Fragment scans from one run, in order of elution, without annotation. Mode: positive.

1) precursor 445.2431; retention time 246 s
**TALL (>40%)** 250.147 137.064 267.173
**MEDIUM (10-40%)** 251.151 179.074 268.176
**SHORT (<10%)** 72.086 138.068 206.122 253.154

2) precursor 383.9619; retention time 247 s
**TALL (>40%)** 203.031
**MEDIUM (10-40%)** 316.949 204.034
**SHORT (<10%)** 177.016 318.948 360.941 205.028 256.947 362.936

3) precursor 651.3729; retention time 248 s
**TALL (>40%)** 359.199 341.188 387.193 264.126 311.178 369.183 282.136
**MEDIUM (10-40%)** 339.174 377.211 482.267

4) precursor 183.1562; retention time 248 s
**TALL (>40%)** 72.086 97.973
**MEDIUM (10-40%)** 113.968 131.978 118.947 136.958
**SHORT (<10%)** 73.089 159.972 75.030 116.975

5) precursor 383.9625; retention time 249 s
**TALL (>40%)** 203.031
**MEDIUM (10-40%)** 316.950 204.034
**SHORT (<10%)** 177.016 318.950 360.940 205.028 362.938 256.948 326.944

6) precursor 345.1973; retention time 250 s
**TALL (>40%)** 273.170
**MEDIUM (10-40%)** 274.174
**SHORT (<10%)** 203.031

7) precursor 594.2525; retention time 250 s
**TALL (>40%)** 478.264 335.240 460.254
**MEDIUM (10-40%)** 479.267 461.256 208.068 353.250 126.026 336.243 227.147

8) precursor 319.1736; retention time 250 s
**TALL (>40%)** 148.080 194.085 166.090
**MEDIUM (10-40%)** 176.074 134.064 149.084
**SHORT (<10%)** 135.071 167.093 195.087 259.147

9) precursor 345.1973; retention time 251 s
**TALL (>40%)** 273.170
**MEDIUM (10-40%)** 274.174
**SHORT (<10%)** 203.031

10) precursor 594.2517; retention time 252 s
**TALL (>40%)** 478.264 335.240 460.254
**MEDIUM (10-40%)** 479.267 208.067 353.250 336.243 461.256 126.026 227.147

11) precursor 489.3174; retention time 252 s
**TALL (>40%)** 233.168 120.085 261.163
**MEDIUM (10-40%)** 86.102 229.159 116.075 234.172 262.166
**SHORT (<10%)** 121.088 230.161

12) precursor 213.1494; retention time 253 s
**TALL (>40%)** 129.052
**MEDIUM (10-40%)** 113.021 111.042 145.047 213.145 195.135
**SHORT (<10%)** 131.031 130.053 95.011 179.104

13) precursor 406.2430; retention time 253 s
**TALL (>40%)** 313.110 213.164 355.120 169.137
**MEDIUM (10-40%)** 112.116 100.080 271.099 86.101 281.081 361.156

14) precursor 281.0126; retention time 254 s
**TALL (>40%)** 189.016 278.992 235.003 232.988 181.977
**MEDIUM (10-40%)** 177.016 193.977 260.981 190.018
**SHORT (<10%)** 236.008

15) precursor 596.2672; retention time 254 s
**TALL (>40%)** 462.269 337.255
**MEDIUM (10-40%)** 463.273 126.026 319.245 208.067 227.146 338.259
**SHORT (<10%)** 480.281 464.270

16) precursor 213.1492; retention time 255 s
**TALL (>40%)** 129.052
**MEDIUM (10-40%)** 113.020 111.042 145.047 131.032 213.145
**SHORT (<10%)** 95.011 195.135 127.037 130.054

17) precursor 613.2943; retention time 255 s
**TALL (>40%)** 462.269
**MEDIUM (10-40%)** 463.273 337.255 480.280
**SHORT (<10%)** 498.289 464.271 481.283 319.244 338.260 126.026

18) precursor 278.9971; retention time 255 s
**TALL (>40%)** 235.003 189.015
**MEDIUM (10-40%)** 177.015 232.986 181.978 193.976 149.027 236.010 190.016
**SHORT (<10%)** 178.018

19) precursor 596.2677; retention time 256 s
**TALL (>40%)** 462.269 337.256
**MEDIUM (10-40%)** 463.273 126.026 319.245 227.147 338.259 208.068
**SHORT (<10%)** 464.271 480.280

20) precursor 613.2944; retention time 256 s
**TALL (>40%)** 462.269
**MEDIUM (10-40%)** 463.272 337.255 480.280 498.291
**SHORT (<10%)** 464.271 481.282 338.259 319.245 126.027

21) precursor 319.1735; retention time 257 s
**TALL (>40%)** 148.080 194.085 166.090
**MEDIUM (10-40%)** 134.064 176.075 149.084
**SHORT (<10%)** 136.079 135.071 195.089 167.093

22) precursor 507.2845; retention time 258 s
**TALL (>40%)** 382.261 221.157 126.026
**MEDIUM (10-40%)** 203.146 383.266 144.106 381.276 175.152 137.101 185.136

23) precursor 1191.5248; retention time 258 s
**TALL (>40%)** 462.269 480.280 498.290
**MEDIUM (10-40%)** 463.271 499.294 481.283 516.300 1031.591 1013.582
**SHORT (<10%)** 337.255

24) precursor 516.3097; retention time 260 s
**TALL (>40%)** 126.026 462.269 337.255
**MEDIUM (10-40%)** 355.267 319.245 480.279 161.136 159.120 463.271 208.067

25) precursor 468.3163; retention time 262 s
**TALL (>40%)** 156.081 110.076
**MEDIUM (10-40%)** 422.305
**SHORT (<10%)** 157.083 109.106 423.304 180.106 95.065 424.314 344.167

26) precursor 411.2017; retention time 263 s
**TALL (>40%)** 177.058 147.048
**MEDIUM (10-40%)** 145.033 249.152 123.048 85.033 178.062 235.148
**SHORT (<10%)** 265.158 149.064

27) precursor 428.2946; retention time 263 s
**TALL (>40%)** 131.075
**MEDIUM (10-40%)** 384.273 103.081 223.170
**SHORT (<10%)** 133.106 86.101 149.140 120.087 385.279 132.076

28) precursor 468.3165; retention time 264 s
**TALL (>40%)** 156.081 110.075
**MEDIUM (10-40%)** 422.304
**SHORT (<10%)** 180.106 157.086 466.293 424.317 159.096 111.078 423.298

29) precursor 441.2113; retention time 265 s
**TALL (>40%)** 177.059
**MEDIUM (10-40%)** 145.033 178.062
**SHORT (<10%)** 265.159 149.064 146.036 117.038 248.133

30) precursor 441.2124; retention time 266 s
**TALL (>40%)** 177.059
**MEDIUM (10-40%)** 145.033 178.062
**SHORT (<10%)** 265.158 117.038 146.035 248.131 149.064

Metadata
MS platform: impact
Run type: pooled QC
Method: LC-MS C18 positive ESI, maXis Impact
Tags: Chagas, fecal, Trypanosoma cruzi
Repository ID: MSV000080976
